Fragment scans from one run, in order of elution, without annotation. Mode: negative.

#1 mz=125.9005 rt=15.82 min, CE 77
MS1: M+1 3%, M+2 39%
125.900 100 / 48.615 2 / 51.040 2 / 109.053 2 / 53.653 2

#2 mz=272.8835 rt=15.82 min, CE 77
116.929 100 / 99.926 32 / 272.885 11 / 62.920 6

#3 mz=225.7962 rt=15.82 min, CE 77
125.900 100 / 127.897 27 / 123.902 22 / 225.796 13 / 192.155 11 / 181.219 11

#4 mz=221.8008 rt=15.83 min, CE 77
123.902 100 / 127.939 8 / 57.858 7 / 71.873 6 / 92.532 6 / 71.424 6 / 81.307 5

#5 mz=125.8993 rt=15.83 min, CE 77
125.900 100 / 94.924 2 / 107.845 2

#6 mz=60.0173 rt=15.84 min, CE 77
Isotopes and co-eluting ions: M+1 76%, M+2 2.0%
60.017 100

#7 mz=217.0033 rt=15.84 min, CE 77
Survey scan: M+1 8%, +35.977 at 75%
59.014 100 / 174.993 26 / 116.935 13 / 125.900 12

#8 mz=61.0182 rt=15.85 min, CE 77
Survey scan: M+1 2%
61.018 100

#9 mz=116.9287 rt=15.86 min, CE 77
116.929 100 / 99.926 36 / 73.029 6 / 94.974 2 / 59.014 1 / 66.098 1

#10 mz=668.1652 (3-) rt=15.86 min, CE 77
594.813 100 / 595.155 67 / 634.830 47 / 152.996 39 / 861.192 31 / 1592.211 30 / 1858.763 29 / 815.730 29 / 1038.806 29 / 317.268 28 / 900.572 28 / 1390.768 28 / 351.264 25 / 151.866 25 / 213.891 23

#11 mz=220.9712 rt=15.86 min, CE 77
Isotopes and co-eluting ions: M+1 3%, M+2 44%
178.985 100 / 80.029 26

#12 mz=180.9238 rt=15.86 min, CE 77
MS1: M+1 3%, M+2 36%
83.025 100 / 180.923 21 / 112.923 15 / 90.694 12

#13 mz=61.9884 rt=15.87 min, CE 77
61.988 100 / 45.994 6

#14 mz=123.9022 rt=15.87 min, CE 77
123.902 100 / 41.014 2 / 73.916 2

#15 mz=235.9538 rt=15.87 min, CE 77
59.014 100 / 132.834 77 / 201.116 74 / 142.888 74

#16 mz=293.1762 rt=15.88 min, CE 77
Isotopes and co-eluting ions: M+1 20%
221.155 100 / 236.106 70 / 220.148 45 / 274.883 20 / 71.014 7 / 192.115 7 / 227.221 7 / 291.069 6 / 208.954 6

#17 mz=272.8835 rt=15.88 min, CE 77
116.929 100 / 99.926 28 / 272.883 11 / 183.193 4

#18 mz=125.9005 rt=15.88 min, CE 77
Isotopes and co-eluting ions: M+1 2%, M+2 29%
125.900 100 / 56.490 2

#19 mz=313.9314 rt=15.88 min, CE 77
61.988 100 / 77.946 11 / 68.864 11 / 107.899 10 / 53.107 10 / 179.388 9

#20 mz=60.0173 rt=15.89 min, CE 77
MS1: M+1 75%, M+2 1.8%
60.017 100

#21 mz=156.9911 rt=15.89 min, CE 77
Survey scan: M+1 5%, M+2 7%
59.014 100 / 44.048 9

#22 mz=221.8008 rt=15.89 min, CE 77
123.902 100 / 221.801 13 / 57.983 5 / 180.588 5

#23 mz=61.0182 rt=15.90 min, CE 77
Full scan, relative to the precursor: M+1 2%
61.018 100 / 54.911 1

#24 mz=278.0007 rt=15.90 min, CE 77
61.988 100 / 85.730 58 / 143.360 56 / 128.671 56 / 78.243 53 / 218.862 50

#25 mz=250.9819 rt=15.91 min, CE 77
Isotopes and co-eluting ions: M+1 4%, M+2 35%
181.421 100 / 111.407 92 / 97.201 90

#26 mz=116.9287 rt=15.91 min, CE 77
116.929 100 / 99.926 33 / 73.030 7

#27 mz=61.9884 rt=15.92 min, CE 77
61.988 100 / 45.994 7

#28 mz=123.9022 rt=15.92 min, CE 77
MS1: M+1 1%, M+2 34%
123.902 100 / 94.030 3 / 41.014 2 / 63.953 1

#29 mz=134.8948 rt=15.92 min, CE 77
134.895 100 / 99.926 14

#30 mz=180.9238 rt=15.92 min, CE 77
83.025 100 / 180.924 16 / 74.900 15 / 112.924 12

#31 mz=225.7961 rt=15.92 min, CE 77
125.900 100 / 225.797 24 / 127.899 16 / 113.961 13 / 123.902 12 / 147.064 11

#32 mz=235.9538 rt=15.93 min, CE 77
98.033 100 / 95.226 96 / 78.422 85 / 59.014 83 / 64.681 76

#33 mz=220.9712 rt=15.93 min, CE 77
178.985 100

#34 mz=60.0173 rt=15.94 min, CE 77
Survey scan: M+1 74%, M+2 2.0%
60.017 100

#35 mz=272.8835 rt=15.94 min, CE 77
116.929 100 / 99.926 32 / 272.883 8 / 254.874 5 / 155.929 3

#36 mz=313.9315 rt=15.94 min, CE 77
61.989 100 / 75.056 11 / 128.407 11 / 61.370 11 / 263.442 10

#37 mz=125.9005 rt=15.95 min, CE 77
125.900 100 / 73.775 3 / 53.122 2 / 86.471 2 / 65.276 2 / 78.692 2 / 43.616 2 / 71.040 2 / 86.199 2 / 74.118 2

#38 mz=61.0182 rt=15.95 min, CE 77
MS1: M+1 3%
61.018 100 / 41.050 1

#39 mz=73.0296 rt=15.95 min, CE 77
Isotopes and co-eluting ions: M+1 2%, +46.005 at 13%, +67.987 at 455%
73.030 100 / 65.402 7

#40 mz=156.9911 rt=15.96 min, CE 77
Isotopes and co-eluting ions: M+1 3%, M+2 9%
59.014 100 / 62.044 8 / 142.904 8

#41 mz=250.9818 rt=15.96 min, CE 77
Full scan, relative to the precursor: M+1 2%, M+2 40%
84.376 100 / 178.985 75 / 62.332 73 / 59.752 73 / 66.244 72 / 127.457 69 / 53.605 67 / 97.804 66 / 127.840 63

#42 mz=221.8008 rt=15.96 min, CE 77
123.902 100 / 221.801 11 / 135.606 6 / 52.405 5 / 94.318 5

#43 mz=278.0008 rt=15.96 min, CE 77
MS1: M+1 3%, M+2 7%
170.919 100 / 61.989 98 / 81.099 84 / 134.123 84

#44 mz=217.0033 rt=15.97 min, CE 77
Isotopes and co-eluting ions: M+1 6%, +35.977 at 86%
59.014 100 / 174.992 18 / 116.935 14 / 180.695 9 / 71.206 8 / 154.673 8 / 131.243 8 / 67.776 8 / 50.824 7

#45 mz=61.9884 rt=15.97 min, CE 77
61.988 100 / 45.994 7

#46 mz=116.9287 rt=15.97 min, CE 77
116.929 100 / 99.926 29 / 73.030 6 / 61.086 1

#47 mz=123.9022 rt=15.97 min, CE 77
123.902 100 / 94.030 3 / 64.380 2 / 105.500 2 / 111.774 2 / 98.509 2 / 75.339 2 / 49.094 2

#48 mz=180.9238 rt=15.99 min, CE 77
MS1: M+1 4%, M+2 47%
83.025 100 / 41.015 18 / 81.935 15 / 149.864 15

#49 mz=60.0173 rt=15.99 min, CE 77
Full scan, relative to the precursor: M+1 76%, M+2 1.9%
60.017 100

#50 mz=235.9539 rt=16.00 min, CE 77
59.014 100 / 192.116 93 / 128.972 78 / 98.118 65

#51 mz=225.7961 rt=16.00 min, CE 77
125.900 100 / 123.902 24 / 127.898 20 / 225.797 18

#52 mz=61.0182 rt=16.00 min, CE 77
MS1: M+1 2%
61.018 100 / 51.060 1

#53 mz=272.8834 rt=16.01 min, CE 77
116.929 100 / 99.926 37 / 272.884 12 / 254.874 4 / 122.987 4

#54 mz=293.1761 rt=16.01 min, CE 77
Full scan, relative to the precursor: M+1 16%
221.155 100 / 220.147 57 / 236.106 51 / 274.881 28

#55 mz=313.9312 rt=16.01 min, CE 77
61.989 100 / 200.892 14 / 89.394 13 / 75.547 13 / 82.586 12 / 115.454 11 / 114.648 10

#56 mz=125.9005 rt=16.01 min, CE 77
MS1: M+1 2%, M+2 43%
125.900 100 / 42.772 3 / 47.661 3 / 114.204 2 / 75.994 2 / 83.860 2

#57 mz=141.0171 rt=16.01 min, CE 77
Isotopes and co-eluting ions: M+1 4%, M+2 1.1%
59.014 100

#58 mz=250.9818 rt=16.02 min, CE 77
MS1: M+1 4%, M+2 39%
196.995 100 / 214.795 70 / 55.614 65 / 57.510 63 / 62.371 62 / 54.480 61 / 77.230 60

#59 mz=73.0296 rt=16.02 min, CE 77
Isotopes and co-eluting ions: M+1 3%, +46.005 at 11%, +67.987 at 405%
73.030 100 / 72.994 8

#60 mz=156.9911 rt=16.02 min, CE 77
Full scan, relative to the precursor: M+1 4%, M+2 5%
59.014 100 / 53.017 11 / 153.994 10

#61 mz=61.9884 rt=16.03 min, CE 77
61.988 100 / 45.994 7

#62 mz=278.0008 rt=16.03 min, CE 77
61.989 100 / 128.938 59 / 208.933 56 / 276.246 47

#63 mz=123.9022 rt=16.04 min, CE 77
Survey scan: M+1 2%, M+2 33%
123.902 100 / 94.030 3 / 82.041 2 / 82.030 2 / 42.965 1 / 94.962 1

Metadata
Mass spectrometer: Thermo Orbitrap Exploris 240
Run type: pooled QC
Sample: material: Bacterial cells
Data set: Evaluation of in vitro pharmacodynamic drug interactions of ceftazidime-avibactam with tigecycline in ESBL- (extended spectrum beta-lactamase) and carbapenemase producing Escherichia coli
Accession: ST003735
